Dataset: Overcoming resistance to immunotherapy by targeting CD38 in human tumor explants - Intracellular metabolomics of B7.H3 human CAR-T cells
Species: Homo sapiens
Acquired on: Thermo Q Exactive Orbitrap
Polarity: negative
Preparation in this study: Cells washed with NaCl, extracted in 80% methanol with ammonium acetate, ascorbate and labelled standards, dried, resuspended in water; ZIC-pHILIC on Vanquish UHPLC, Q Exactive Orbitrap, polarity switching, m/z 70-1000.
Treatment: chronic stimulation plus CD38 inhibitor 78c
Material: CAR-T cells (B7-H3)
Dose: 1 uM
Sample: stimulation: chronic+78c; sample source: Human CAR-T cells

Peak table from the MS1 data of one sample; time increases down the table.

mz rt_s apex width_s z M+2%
342.923 720 1.6e5 8 - -
192.961 722 1.4e6 15 - -
314.945 722 1.0e6 16 - -
392.923 722 1.0e6 19 1 14
96.977 722 7.7e5 8 - -
313.949 722 5.3e5 15 - -
402.994 722 3.3e5 13 - -
536.897 722 3.3e5 12 - -
216.939 722 2.5e5 13 - -
332.956 722 2.4e5 13 - -
128.980 722 1.8e5 16 - -
333.026 722 1.7e5 9 - -
384.988 722 1.6e5 12 - -
76.970 723 1.4e6 11 - -
271.937 723 1.2e6 19 1 -
272.935 723 8.5e5 18 - -
504.927 723 6.0e5 16 - -
197.957 723 5.4e5 25 - -
391.926 723 4.6e5 20 - -
199.953 723 3.2e5 14 - -
444.904 724 9.9e5 21 1 33
347.919 724 9.0e5 19 - -
426.893 724 6.1e5 19 - -
648.875 724 3.4e5 8 - -
350.912 724 3.2e5 19 - -
469.903 724 2.8e5 20 - -
440.893 724 2.6e5 12 - -
390.036 724 2.1e5 13 - -
442.016 725 1.0e6 13 - -
391.032 725 6.4e5 12 1 -
470.900 725 5.8e5 21 1 18
88.992 725 2.3e5 15 - -
664.849 725 2.0e5 13 - -
548.876 726 1.7e5 14 - -
185.009 726 1.6e5 12 - -
334.924 726 1.6e5 8 - -
76.970 728 1.3e6 15 - -
150.962 728 3.8e5 9 - -
244.929 728 1.7e5 7 - -
96.977 729 7.1e5 16 - -
262.952 729 5.5e5 12 - -
443.907 729 2.6e5 21 - -
94.993 729 1.9e5 11 - -
370.898 729 1.7e5 8 - -
351.037 730 4.1e5 11 1 -
340.930 730 3.8e5 14 - -
208.937 730 2.3e5 8 - -
203.019 730 1.6e5 13 - -
217.035 731 1.1e6 11 1 -
293.051 732 1.1e6 12 - -
272.040 732 9.1e5 12 1 -
118.942 732 5.1e5 11 - -
275.040 732 4.3e5 13 - -
216.909 732 2.4e5 7 - -
191.008 732 2.2e5 13 - -
218.944 732 1.7e5 9 - -
252.914 732 1.6e5 7 - -
99.008 733 4.5e5 15 - -
140.983 733 3.4e5 40 - -
138.970 733 2.7e5 8 - -
158.934 733 1.7e5 11 - -
85.029 735 4.7e5 8 - -
450.947 736 1.1e6 14 1 -
338.988 736 7.8e5 15 1 -
449.951 736 2.9e5 13 - -
409.042 736 1.6e5 14 - -
242.961 737 3.5e5 375 - -
241.964 737 1.9e5 301 - -
259.920 737 1.9e5 290 - -
251.469 738 3.4e5 15 2 -
481.976 739 1.0e6 13 1 -
191.028 739 5.8e5 14 - -
380.905 739 2.0e5 240 1 -
318.046 739 2.0e5 28 - -
360.970 739 1.6e5 41 - -
87.008 740 8.8e5 28 - -
170.993 742 8.8e5 15 1 -
503.943 742 1.8e5 18 - -
127.003 743 7.1e5 20 - -
387.056 743 5.9e5 18 1 -
115.003 743 2.9e5 37 - -
205.035 743 2.0e5 14 - -
215.019 744 2.6e5 21 - -
310.988 745 1.3e6 12 - -
207.014 745 1.1e6 14 1 6
604.070 745 1.9e5 14 - -
429.067 745 1.7e5 15 - -
163.024 746 1.2e6 17 1 -
177.004 746 9.1e5 22 1 -
388.965 746 8.9e5 11 1 -
309.991 746 3.4e5 11 - -
280.977 748 3.8e5 22 - -
358.955 748 3.7e5 20 - -
360.068 748 2.3e5 12 - -
361.052 748 2.2e5 9 - -
387.969 748 2.1e5 13 - -
227.019 748 1.7e5 25 - -
365.036 749 7.4e5 12 1 -
277.056 749 6.8e5 14 1 -
335.061 749 4.5e5 52 - -
